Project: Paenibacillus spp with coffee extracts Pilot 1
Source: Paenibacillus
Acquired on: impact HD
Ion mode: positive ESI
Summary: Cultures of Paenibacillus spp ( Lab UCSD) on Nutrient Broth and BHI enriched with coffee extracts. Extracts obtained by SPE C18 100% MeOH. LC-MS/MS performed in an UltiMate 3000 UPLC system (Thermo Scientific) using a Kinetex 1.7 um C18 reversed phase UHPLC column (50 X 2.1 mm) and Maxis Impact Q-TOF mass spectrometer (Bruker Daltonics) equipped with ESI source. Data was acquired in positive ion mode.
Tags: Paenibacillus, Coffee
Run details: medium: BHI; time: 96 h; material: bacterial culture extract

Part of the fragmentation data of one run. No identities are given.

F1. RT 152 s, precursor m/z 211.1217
mz rel_int
69.0257 2.0
70.0214 36.7
71.0245 1.4
84.0406 1.1
86.0563 24.5
87.0595 1.1
97.0277 1.1
98.0222 30.1
99.0252 1.1
99.0531 1.3
109.0500 1.5
110.0288 2.7
111.9915 4.8
113.0352 1.5
114.0565 9.8
125.0379 2.4
126.0090 1.4
126.0460 4.0
126.0948 1.4
127.0536 4.8
137.0398 5.8
138.0966 46.4
139.1003 3.2
153.0367 17.2
154.0447 100.0
155.0502 7.6
155.1255 13.7
156.1287 1.0
166.0956 1.9
167.1262 1.1
183.1236 24.8
184.1285 1.4
194.0938 3.7
209.1061 2.0
211.1219 27.3

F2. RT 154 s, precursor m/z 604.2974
mz rel_int
70.0212 20.1
72.0376 4.9
116.0359 20.3
136.0443 63.9
137.0472 5.9
169.1066 78.1
170.1102 8.4
181.0719 3.8
197.1049 72.1
198.1084 9.5
201.1001 8.0
209.0690 3.9
227.0822 89.4
228.0855 12.0
229.0975 14.5
233.1084 76.9
234.1114 12.9
245.0945 11.7
261.1058 100.0
262.1090 18.2
293.0975 4.6
298.1616 5.7
326.1587 83.8
327.1609 17.5
342.1695 16.9
343.1727 4.2
344.1699 4.4
360.1809 37.3
361.1839 8.1
441.2276 23.7
442.2313 6.7
461.2338 15.7
462.2367 4.0
489.2296 69.2
490.2330 20.6
604.2968 37.1

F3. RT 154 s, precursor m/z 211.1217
mz rel_int
69.0258 1.6
70.0215 35.1
82.0249 1.2
84.0399 1.1
86.0561 24.6
98.0221 30.2
99.0251 1.1
99.0539 1.1
109.0527 1.6
110.0341 3.5
111.9918 4.0
113.0355 2.2
114.0564 13.4
125.0382 2.5
126.0096 1.2
126.0457 3.7
127.0534 5.2
137.0397 5.2
137.0763 1.0
138.0965 52.5
139.1000 3.0
153.0370 18.4
154.0448 100.0
155.0497 9.2
155.1253 17.7
158.0043 1.1
165.0499 1.1
166.0947 2.7
167.1266 1.9
183.1239 27.5
184.1275 2.0
194.0929 4.0
209.1072 1.6
211.1215 31.1

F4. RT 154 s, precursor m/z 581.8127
mz rel_int
70.0208 5.9
86.0200 12.3
86.0560 5.6
127.0538 7.6
136.0445 7.8
143.0512 17.0
143.0875 36.1
155.0527 17.7
171.0499 48.1
171.0856 7.5
183.1240 44.1
184.1274 5.9
211.1224 11.6
240.1519 6.0
268.1122 12.8
268.1502 6.0
302.1563 7.0
327.1102 4.7
345.1210 6.2
353.2076 30.4
354.2099 7.1
381.2038 12.8
410.2319 10.3
411.7189 40.4
412.2202 21.2
412.7232 5.0
438.2273 11.5
440.2313 8.8
442.2357 6.3
496.7569 100.0
497.2584 60.6
497.7594 14.8
498.2624 4.5
538.2618 4.8
555.2867 43.5
556.2876 13.4

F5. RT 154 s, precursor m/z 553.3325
mz rel_int
70.0214 10.2
72.0378 1.3
86.0563 2.3
120.0466 11.4
126.0220 1.6
127.0538 1.8
129.0695 1.9
130.0176 4.6
136.0444 15.8
137.0476 1.2
143.0515 1.2
147.0468 23.3
148.0325 1.3
148.0482 1.4
155.0530 2.9
169.1067 3.4
171.0497 2.5
183.1239 17.1
184.1276 2.0
197.1046 3.1
211.1221 26.3
212.1255 3.6
226.0982 1.4
227.0825 8.0
244.1102 100.0
245.0951 51.7
246.0972 6.3
247.0953 1.8
283.1278 6.9
284.1319 1.2
292.1862 2.7
310.1988 4.0
343.1858 2.5
407.2564 1.2
440.2448 1.8
553.3314 6.6

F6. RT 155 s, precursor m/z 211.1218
mz rel_int
69.0256 2.5
70.0213 56.6
71.0243 1.8
72.0009 4.7
82.0234 1.5
86.0561 20.9
87.0604 1.4
98.0221 28.2
99.0540 1.5
109.0435 1.4
110.0324 5.6
111.9911 5.1
113.0355 2.7
114.0564 22.8
125.0379 2.3
126.0091 1.6
126.0453 5.5
126.0945 2.2
127.0540 5.4
136.0677 1.7
137.0400 6.2
137.0766 2.1
138.0965 55.8
139.0999 3.5
153.0366 18.4
154.0447 100.0
155.0498 7.0
155.1255 14.3
166.0950 6.3
167.1283 1.4
183.1238 27.2
184.1284 2.0
185.0447 1.5
194.0928 5.5
195.0677 1.6
211.1218 35.4

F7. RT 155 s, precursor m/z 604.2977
mz rel_int
70.0212 19.9
72.0376 9.5
86.0561 8.0
116.0356 21.2
120.0463 8.1
129.0703 12.3
136.0441 69.0
143.0512 8.4
155.0539 9.6
169.1067 70.8
170.1095 9.9
171.0494 25.1
197.1052 67.4
198.1067 11.3
201.0997 12.8
227.0825 84.7
228.0857 13.0
229.0978 13.1
233.1088 72.1
234.1107 14.1
244.1107 10.9
245.0960 13.8
261.1056 100.0
262.1089 18.4
326.1588 89.6
327.1626 18.6
342.1697 10.2
360.1808 42.5
361.1826 11.5
414.2252 8.3
441.2274 19.9
442.2318 7.7
461.2326 15.9
489.2300 61.4
490.2341 24.0
604.2969 31.4

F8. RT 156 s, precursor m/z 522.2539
mz rel_int
68.0052 1.2
70.0211 1.7
86.0198 26.5
86.0563 3.3
87.0237 1.5
110.0355 1.2
119.0146 1.0
120.0466 2.1
129.0692 2.4
132.0698 3.8
136.0443 31.3
137.0478 3.0
143.0513 26.3
143.0879 3.6
144.0538 2.2
155.0533 1.9
171.0498 50.0
171.0843 1.3
172.0528 4.8
183.1248 1.2
185.1395 1.8
189.0621 4.5
189.0988 17.2
190.1013 1.7
193.0731 23.0
194.0759 2.7
211.1222 1.4
221.0717 2.0
227.0936 2.1
256.1473 1.3
284.1447 2.3
302.1569 100.0
303.1602 16.3
304.1618 1.8
327.1109 1.6
345.1209 2.2

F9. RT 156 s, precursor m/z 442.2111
mz rel_int
70.0213 10.9
74.0173 5.9
84.0039 10.2
84.0396 5.3
86.0562 22.3
102.0175 11.5
110.0358 27.1
116.0361 16.3
120.0466 5.4
129.0697 30.2
140.0400 13.5
143.0874 11.1
155.0536 6.3
156.0485 6.5
157.0687 8.8
168.0379 6.3
171.0853 6.4
173.0656 100.0
174.0682 8.6
181.0356 10.6
185.0661 7.5
186.0990 5.4
197.1051 5.7
199.0475 9.4
199.1577 6.9
203.0794 23.5
211.1221 8.2
217.0607 18.8
226.0979 5.0
227.0448 7.2
231.0773 6.0
235.0994 11.9
244.1115 6.1
245.0582 19.1
251.1322 7.0
253.1107 10.1

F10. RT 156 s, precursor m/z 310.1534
mz rel_int
60.9647 2.2
70.0214 36.5
84.0402 17.7
86.0566 3.1
98.9378 4.2
101.0695 3.4
104.0160 28.6
110.0351 6.7
115.0518 2.4
116.0372 2.0
116.9510 1.9
120.0468 28.0
121.0510 2.1
125.0379 1.9
129.0697 33.7
130.0539 27.7
131.0592 2.0
136.0434 2.7
147.0829 52.3
148.0855 3.1
153.0727 1.8
175.0913 2.1
181.0719 3.8
209.1067 3.9
217.1120 41.7
218.1152 4.7
226.1341 18.0
227.1142 2.6
227.1378 2.2
244.1466 100.0
245.1092 10.5
245.1508 10.1
251.1034 2.1
300.1560 11.6
301.1595 2.0
308.0893 2.1

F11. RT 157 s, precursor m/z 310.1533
mz rel_int
70.0214 37.6
71.0252 1.9
84.0403 19.4
86.0562 4.7
98.9379 5.4
101.0705 3.8
104.0160 26.2
110.0356 7.5
112.0514 1.8
115.0518 3.3
116.0361 2.1
120.0466 28.0
121.0502 2.1
125.0385 2.9
129.0697 34.0
130.0538 28.0
136.0437 3.8
143.0868 1.9
147.0829 50.7
148.0851 3.7
153.0740 3.3
181.0731 2.8
181.1074 1.9
209.1063 4.5
211.1235 2.0
217.1120 42.0
218.1146 3.7
226.1341 18.1
227.1209 3.3
235.0979 2.3
244.1465 100.0
245.1096 13.7
245.1502 9.4
251.1021 2.1
300.1565 11.3
308.0882 2.2

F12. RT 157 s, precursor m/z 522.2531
mz rel_int
70.0218 4.1
84.0407 3.2
86.0198 25.9
86.0562 7.0
110.0353 3.5
120.0465 5.7
127.0537 2.7
129.0701 7.1
132.0693 4.4
136.0444 38.3
137.0468 4.6
143.0512 32.2
143.0867 4.4
144.0544 2.5
155.0523 6.1
159.0630 2.0
171.0494 52.1
171.0862 2.6
172.0531 6.0
183.1230 2.4
189.0609 3.9
189.0988 17.5
190.1023 2.1
193.0732 23.6
194.0769 3.3
211.1214 3.6
227.0917 2.7
244.1465 3.1
284.1458 3.0
302.1568 100.0
303.1598 17.6
304.1608 2.7
309.0997 2.7
327.1111 4.8
345.1211 7.2
357.2031 2.4

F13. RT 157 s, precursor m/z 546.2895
mz rel_int
70.0213 11.0
72.0374 1.6
86.0194 1.2
86.0566 1.7
110.0360 1.6
116.0361 12.7
120.0467 2.4
129.0702 2.9
136.0442 15.6
137.0476 1.5
143.0504 1.4
143.0874 10.8
144.0914 1.2
155.0529 2.1
164.0436 1.2
171.0497 5.2
171.0856 6.4
183.1237 4.1
185.0669 1.1
197.1042 1.2
211.1218 2.4
217.1098 2.2
219.0581 1.1
227.0827 1.4
233.1085 100.0
234.1119 18.2
235.1152 1.1
245.1076 1.6
261.1059 47.2
262.1088 9.5
268.1481 4.8
279.1180 18.8
280.1214 3.7
288.1410 1.4
376.1765 15.4
377.1798 4.0

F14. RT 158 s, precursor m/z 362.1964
mz rel_int
70.0210 61.1
72.0377 7.3
84.0402 12.8
86.0559 28.5
104.0164 14.5
110.0354 29.5
112.0520 6.8
115.0509 5.0
120.0468 31.1
129.0698 19.6
130.0326 6.4
136.0433 14.8
141.0711 9.2
143.0872 7.3
144.0513 4.9
146.0310 8.7
155.0890 5.0
156.0489 5.7
159.0634 7.3
166.0598 16.2
167.0631 4.9
169.1067 100.0
170.1090 7.0
172.0885 8.3
183.0866 5.5
183.1241 8.1
188.0461 22.9
189.0505 4.7
197.1045 10.2
211.1229 13.3
217.1121 5.4
229.1340 55.6
230.1364 6.1
235.1009 4.7
263.1224 7.1
343.0849 5.2

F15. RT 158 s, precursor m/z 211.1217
mz rel_int
70.0214 94.9
71.0252 2.3
72.0011 21.3
84.0403 1.4
86.0562 10.6
95.0341 1.9
96.0425 3.4
98.0223 60.1
99.0256 2.0
109.0392 1.7
110.0248 9.4
111.9908 3.3
114.0563 51.8
115.0591 1.7
122.0501 2.0
125.0376 3.8
126.0456 3.7
127.0538 12.3
137.0399 5.2
138.0965 100.0
139.1003 5.7
150.0974 2.3
152.0416 1.8
153.0368 13.7
154.0448 72.3
155.0483 3.3
155.1252 11.1
165.1123 1.8
166.0954 7.8
167.0335 1.5
167.1270 5.3
183.1235 31.4
184.1277 2.3
194.0932 9.4
209.1058 5.7
211.1218 81.5

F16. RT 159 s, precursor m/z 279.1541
mz rel_int
84.0404 1.1
86.0564 11.2
91.0151 1.3
93.0312 1.9
98.9378 1.0
103.0170 11.2
120.0468 100.0
121.0501 5.8
129.0697 1.2
166.0588 2.0

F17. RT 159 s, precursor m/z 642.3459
mz rel_int
70.0213 10.6
86.0564 2.7
115.0518 15.8
118.0518 7.3
143.0869 5.8
157.0325 2.6
198.1003 25.4
199.1026 3.0
213.0647 3.2
217.0965 5.6
226.0981 100.0
227.1014 13.7
229.0981 6.5
230.0948 3.4
240.0791 2.5
241.0630 4.7
258.0911 8.4
269.0892 2.6
314.1579 7.3
327.1540 3.7
338.1230 3.0
340.1391 2.6
355.1507 41.0
356.1517 8.6
357.1661 16.1
358.1570 4.1
373.1618 3.9
375.1779 9.3
454.2251 3.8
455.2090 15.3
456.2108 4.7
472.2349 86.2
473.2382 23.9
474.2398 3.3
497.2660 3.6
525.2635 4.6

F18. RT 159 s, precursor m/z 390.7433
mz rel_int
70.0216 29.9
84.0403 30.9
86.0560 14.8
110.0355 7.4
120.0468 11.5
129.0696 29.8
130.0169 27.1
136.0441 15.1
146.0303 5.5
147.0463 61.1
155.1252 5.6
159.0634 10.1
159.0841 32.4
169.1066 15.7
181.1078 21.1
183.1239 31.3
188.0462 39.7
197.1042 10.6
197.1412 20.1
200.1528 9.7
205.0744 8.2
210.1380 8.6
211.1218 29.5
227.0824 18.6
228.1497 6.5
229.1351 8.6
244.1101 100.0
245.1125 13.7
246.1062 6.6
306.2029 5.9
310.1989 6.9
313.2464 8.9
323.2317 17.1
324.2263 5.5
341.2430 23.2
345.1208 7.8

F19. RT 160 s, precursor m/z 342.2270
mz rel_int
70.0213 28.6
71.0251 1.2
84.0404 1.3
86.0561 14.5
98.0223 2.2
110.0357 2.0
129.0693 1.6
132.0693 1.8
183.1237 12.2
211.1216 3.2
229.1342 100.0
230.1377 7.2

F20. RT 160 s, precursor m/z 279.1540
mz rel_int
70.0213 3.4
72.0377 1.0
84.0402 5.6
86.0562 13.9
91.0149 3.0
93.0307 1.9
98.9379 1.4
103.0171 12.0
107.0129 9.3
110.0354 2.1
114.0074 1.3
119.0149 3.0
120.0467 100.0
121.0318 1.4
121.0502 6.5
129.0697 9.6
130.0728 1.1
136.0441 11.9
137.0480 1.3
166.0593 2.5
171.0853 1.7
183.1237 1.9
204.1156 4.7
210.1390 1.0
229.1348 2.1

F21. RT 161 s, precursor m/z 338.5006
mz rel_int
70.0215 22.3
84.0403 8.3
86.0562 9.2
104.0167 2.1
110.0355 38.6
111.0385 2.4
116.0358 1.8
120.0468 8.7
129.0694 12.3
130.0539 5.8
136.0443 1.8
139.0914 1.6
147.0830 12.6
155.0638 3.4
168.0878 2.1
181.1075 1.7
182.0854 2.1
183.1240 13.0
195.0889 1.7
203.0960 1.9
211.1214 4.6
217.1114 6.7
226.1071 2.9
226.1346 3.8
229.1343 100.0
231.1035 2.0
240.1101 2.3
244.1466 20.9
245.1111 2.0
245.1485 1.8
248.1317 3.0
249.1150 2.6
266.1434 4.4
274.1359 1.9
296.1468 1.8
313.1743 3.0

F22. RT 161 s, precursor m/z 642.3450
mz rel_int
70.0214 30.4
86.0564 20.3
110.0356 16.7
115.0520 14.2
120.0460 15.8
129.0697 23.8
136.0442 21.3
143.0867 12.3
155.0542 26.0
171.0491 34.9
183.1247 20.0
198.0993 22.7
207.0922 13.7
211.1219 16.9
212.0816 14.8
217.0965 35.5
226.0980 100.0
227.0969 14.6
229.1340 21.7
235.0986 20.7
244.1106 14.8
245.0957 33.5
269.0914 17.1
270.1283 15.3
314.1575 50.9
355.1504 36.2
357.1667 17.3
363.1677 10.9
375.1781 20.3
380.1599 12.9
397.1569 14.5
401.1963 17.7
455.2102 15.0
472.2342 69.0
473.2371 19.7
640.3692 11.2

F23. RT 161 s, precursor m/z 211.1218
mz rel_int
68.0060 2.1
70.0214 100.0
71.0243 3.0
72.0014 19.3
82.0245 2.0
84.0403 3.1
86.0557 9.9
96.0423 3.8
98.0222 69.6
99.0258 2.9
108.0456 1.9
110.0249 9.5
111.9915 2.9
114.0563 52.3
115.0586 2.1
122.0498 3.4
125.0381 5.9
126.0450 3.9
127.0530 10.5
137.0404 5.3
138.0965 96.1
139.0999 5.6
153.0377 14.5
154.0447 75.4
155.0484 3.7
155.1251 11.1
165.1107 3.2
166.0955 7.3
167.0330 4.4
167.1272 7.5
183.1239 30.7
184.1271 2.0
194.0939 9.4
195.0681 15.4
209.1062 5.4
211.1217 78.2

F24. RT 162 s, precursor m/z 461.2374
mz rel_int
70.0215 15.2
71.0252 1.1
74.0173 1.2
86.0564 1.9
101.0338 4.8
104.0163 4.0
112.0406 1.8
113.0359 2.6
120.0469 2.2
129.0694 1.5
132.0702 1.1
136.0443 1.2
157.0687 47.5
158.0715 4.7
160.0507 1.5
161.0461 1.1
183.1235 4.4
205.0778 20.2
206.0802 2.2
211.1225 1.3
217.1117 1.1
229.1343 100.0
230.1375 12.7
231.1400 1.2
233.0754 2.1

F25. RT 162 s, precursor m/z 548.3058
mz rel_int
70.0211 20.4
72.0378 2.6
84.0396 2.8
86.0200 2.5
86.0563 6.0
110.0349 2.9
120.0466 6.1
127.0535 2.2
129.0699 5.4
136.0442 54.0
137.0484 5.8
143.0506 2.4
143.0871 3.3
155.0533 3.5
169.1067 3.8
171.0494 6.5
183.1242 100.0
184.1274 12.4
185.1381 2.6
189.0991 24.1
190.1016 3.2
197.1055 3.2
211.1222 48.4
212.1254 7.2
226.0969 2.3
229.1346 6.1
230.0947 2.8
233.1077 3.2
235.1246 25.1
236.1270 4.0
244.1101 6.1
263.1214 5.2
279.1171 2.5
286.1607 86.8
287.1636 15.9
336.1441 2.7

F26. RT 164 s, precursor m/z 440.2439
mz rel_int
70.0213 35.4
72.0377 8.1
84.0394 12.4
86.0565 18.4
107.0127 6.1
110.0356 21.7
115.0507 6.9
116.0358 10.9
120.0471 38.3
127.0534 7.9
129.0699 35.2
130.0173 19.4
136.0448 16.2
143.0867 6.6
147.0465 51.5
155.0526 26.1
156.0501 6.1
159.0626 9.3
169.1062 30.1
171.0499 7.6
171.0849 5.1
183.1238 6.9
197.1050 13.3
205.1094 7.0
206.0950 45.0
207.1003 6.0
217.1125 8.3
226.0984 6.4
227.0827 11.6
229.1339 8.3
244.1100 100.0
245.1118 28.6
277.1765 6.0
286.1611 29.6
294.2021 5.1
425.2340 5.5

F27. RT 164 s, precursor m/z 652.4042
mz rel_int
70.0215 4.4
86.0563 1.1
130.0174 2.2
147.0465 15.0
169.1066 19.5
170.1099 2.2
185.1399 8.7
186.1435 1.2
197.1049 10.8
198.1074 1.6
211.1223 1.8
213.1381 14.4
214.1410 2.0
227.0824 4.4
244.1104 100.0
245.1132 13.4
246.1158 1.3
296.1824 1.1
310.1989 13.0
311.2018 2.8
343.1863 1.5
381.2761 1.8
409.2729 3.4
440.2438 9.4
441.2472 2.3

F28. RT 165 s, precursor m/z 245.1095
mz rel_int
70.0213 15.9
91.0147 2.0
98.0218 5.6
103.0172 8.5
105.0334 2.0
110.0358 1.1
111.9913 3.4
120.0468 53.8
121.0500 2.6
125.0380 2.6
126.0461 3.3
131.0166 4.0
137.0393 3.3
148.0461 4.3
152.0294 1.1
153.0367 13.8
154.0447 100.0
155.0478 4.9
160.0832 1.4
170.0690 2.0
172.0853 18.6
173.0881 1.7
197.1044 1.6
200.0843 1.3
217.1118 6.7
228.0826 1.1
245.1093 7.0

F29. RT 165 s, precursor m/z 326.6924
mz rel_int
70.0216 46.8
72.0376 24.3
84.0039 8.0
84.0407 5.3
86.0564 36.2
101.0329 2.4
110.0351 6.0
115.0516 6.3
116.0355 6.3
120.0460 9.7
129.0692 8.7
130.0174 38.1
136.0450 3.8
147.0465 67.6
148.0496 3.9
169.1064 62.4
170.0350 2.5
170.1100 4.3
175.0928 2.3
181.1077 4.1
183.1236 14.5
185.1399 49.8
186.1430 4.5
197.1044 16.6
197.1408 3.4
198.1033 3.5
211.1218 10.5
213.1380 25.4
227.0817 28.8
228.0836 3.0
244.1100 100.0
244.1461 2.6
245.1132 9.9
282.2028 3.3
310.1992 8.2
324.2174 3.8

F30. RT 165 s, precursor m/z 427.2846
mz rel_int
70.0214 21.6
71.0249 1.1
72.0375 5.4
84.0398 1.7
86.0564 12.3
110.0354 5.4
116.0360 2.0
120.0466 3.8
127.0543 1.2
128.0731 1.0
129.0696 3.6
136.0439 2.8
147.0825 1.1
155.0530 5.0
156.0517 1.0
159.0630 1.3
166.0339 1.2
169.1066 10.1
170.1096 1.3
183.1242 7.8
185.1395 14.9
186.1439 1.5
197.1041 3.2
211.1215 4.6
213.1374 2.1
215.1173 100.0
216.1204 10.1
217.1136 3.2
226.1350 1.2
229.1342 3.3
244.1468 2.5
245.1094 1.4
252.1170 1.2
269.0899 1.5
328.2086 1.4
337.2119 2.0

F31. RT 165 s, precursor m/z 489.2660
mz rel_int
70.0213 21.9
86.0566 11.5
98.0227 4.8
110.0349 7.8
116.0359 23.2
120.0468 21.4
126.0220 4.2
129.0690 12.0
136.0441 65.4
137.0471 5.1
154.0448 6.9
155.0528 6.2
165.0282 3.9
171.0500 4.6
172.0858 3.6
183.1241 44.6
184.1272 6.4
197.1040 3.2
211.1218 45.4
212.1246 7.2
215.1163 3.6
217.1120 11.8
229.1338 5.3
233.1084 72.2
234.1118 10.8
242.1299 4.3
243.0943 3.1
245.1096 100.0
246.1124 14.9
249.0802 3.6
261.1059 30.4
262.1072 5.3
279.1179 25.0
374.1957 8.1
376.1776 9.4
489.2668 5.7

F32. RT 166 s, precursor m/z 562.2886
mz rel_int
70.0213 7.3
104.0160 12.2
130.0537 7.0
141.0352 3.8
157.0685 3.4
159.0485 1.1
171.0493 1.0
175.0817 11.9
176.0849 1.1
183.1236 2.5
185.0670 22.5
186.0701 2.4
201.0823 2.0
203.0796 11.6
204.0825 1.2
229.0806 1.7
229.1343 100.0
230.1375 14.3
231.1401 1.3
316.1187 3.8
360.1843 6.9
361.1872 1.4

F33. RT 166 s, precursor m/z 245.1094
mz rel_int
70.0214 15.9
84.0403 1.0
86.0553 1.4
91.0150 3.3
98.0219 7.4
103.0174 9.4
105.0326 2.3
110.0352 2.6
111.9911 3.5
120.0468 54.4
121.0503 2.7
125.0382 3.7
126.0093 1.3
126.0463 3.1
130.0320 1.3
131.0164 3.2
137.0395 3.7
148.0459 3.3
152.0287 2.1
153.0368 14.4
154.0448 100.0
155.0477 4.8
160.0849 2.7
170.0692 2.5
172.0855 18.2
173.0891 1.7
187.0981 1.3
197.1046 1.6
200.0840 1.3
217.1111 6.4
245.1091 5.4

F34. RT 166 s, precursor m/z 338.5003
mz rel_int
70.0215 30.7
83.0193 5.6
84.0033 5.1
84.0400 29.2
86.0559 17.1
104.0156 4.9
110.0357 100.0
116.0355 5.4
120.0469 39.4
129.0697 37.3
130.0535 16.1
136.0451 7.9
139.0920 6.0
147.0831 30.2
155.0632 10.0
161.0777 6.5
166.0592 10.7
167.0897 4.9
168.0869 5.2
177.0776 6.4
182.0855 6.1
183.1240 14.5
184.0842 6.3
217.1119 18.3
226.1068 7.1
226.1345 10.4
229.1337 11.8
231.1039 6.1
240.1117 8.0
244.1464 56.0
245.1102 7.1
248.1319 7.8
249.1153 4.7
266.1442 15.6
296.1450 5.3
313.1741 7.9

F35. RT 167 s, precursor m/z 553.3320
mz rel_int
70.0215 9.7
86.0564 3.1
120.0465 2.7
127.0543 3.0
129.0699 2.4
136.0444 2.8
155.0525 9.5
167.0547 6.7
183.1242 11.9
184.0836 7.2
195.0521 5.6
211.1218 11.8
212.0808 28.9
213.0840 3.4
226.0978 7.4
229.1342 100.0
230.1373 14.4
239.1192 4.3
242.1313 3.1
245.0952 3.1
264.1171 2.4
267.1174 5.2
286.1606 11.3
307.1625 2.6
308.1472 4.7
309.1321 13.9
310.1360 2.5
325.1741 14.4
326.1611 6.2
343.1846 8.5
357.2024 7.5
383.2197 17.3
384.2220 4.2
440.2439 12.6
441.2466 3.0
553.3316 15.1

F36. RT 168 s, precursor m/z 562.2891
mz rel_int
70.0214 7.0
104.0160 12.8
130.0537 6.7
141.0354 4.1
157.0684 3.5
171.0498 1.7
175.0815 11.8
176.0845 1.0
183.1236 2.8
185.0671 22.6
186.0704 1.9
201.0826 2.2
203.0796 11.7
204.0826 1.2
229.0800 1.9
229.1344 100.0
230.1376 13.9
231.1402 1.2
272.0900 1.0
314.1024 1.2
316.1185 3.8
359.1808 1.7
360.1841 6.6
361.1870 1.2

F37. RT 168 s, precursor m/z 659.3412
mz rel_int
70.0215 5.1
120.0468 1.9
141.0712 1.0
143.0874 1.9
169.0702 2.7
171.0863 3.8
217.1121 22.8
218.1150 3.6
227.0816 1.1
245.0947 100.0
246.0982 13.6
247.0998 1.5
268.1486 8.6
269.1517 1.6
273.1435 1.5
316.1519 2.4
387.2294 3.3
392.1725 5.9
393.1747 1.4
415.2260 2.6
489.2295 12.7
490.2327 4.1
560.2702 2.0
659.3397 1.2

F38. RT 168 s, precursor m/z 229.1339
mz rel_int
70.0219 100.0
83.0191 4.8
84.0033 4.1
84.0395 9.1
86.0561 11.1
93.0045 5.2
103.0165 7.4
105.0336 16.5
109.0400 7.1
110.0357 26.7
112.0532 4.6
115.0197 10.0
117.0220 3.9
120.0469 8.9
125.0390 8.6
130.0339 9.9
132.0483 4.3
140.0508 3.9
142.0344 4.1
144.0483 7.2
149.0760 5.6
153.0730 6.8
155.0307 9.3
157.0741 4.5
170.0325 19.6
181.0718 19.3
185.0511 6.1
211.0933 4.9

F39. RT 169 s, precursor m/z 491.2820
mz rel_int
70.0213 16.2
72.0373 1.3
119.0148 1.3
120.0467 11.5
136.0442 49.0
137.0473 5.3
154.0445 3.4
183.1241 4.5
190.0981 1.5
199.0843 1.6
217.1119 5.3
227.0819 1.8
229.1007 1.2
229.1343 100.0
230.1372 14.7
231.1398 1.2
235.1243 16.7
236.1273 2.7
245.1095 64.7
246.1128 8.9
247.1142 1.1
263.1218 1.5
344.1690 1.6

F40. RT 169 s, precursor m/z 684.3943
mz rel_int
70.0216 3.6
86.0562 8.8
133.0288 4.2
155.0529 6.1
185.1401 6.0
197.1049 2.1
213.0650 9.5
213.1380 3.6
215.1174 21.6
216.1199 2.8
217.0968 8.3
226.1339 3.4
230.0933 98.9
231.0963 11.4
243.1149 100.0
244.1183 14.8
245.1172 1.4
254.1317 6.5
328.2104 2.9
329.1694 6.8
340.1753 1.6
342.1898 3.2
356.2073 43.8
357.2103 9.4
358.2126 1.4
367.2230 1.3
427.2842 5.0
428.2850 1.5
455.2806 8.7
456.2834 2.2
466.2969 2.2
470.2552 4.0
552.2770 1.5
681.3241 6.3
682.3262 3.1
684.3958 1.4
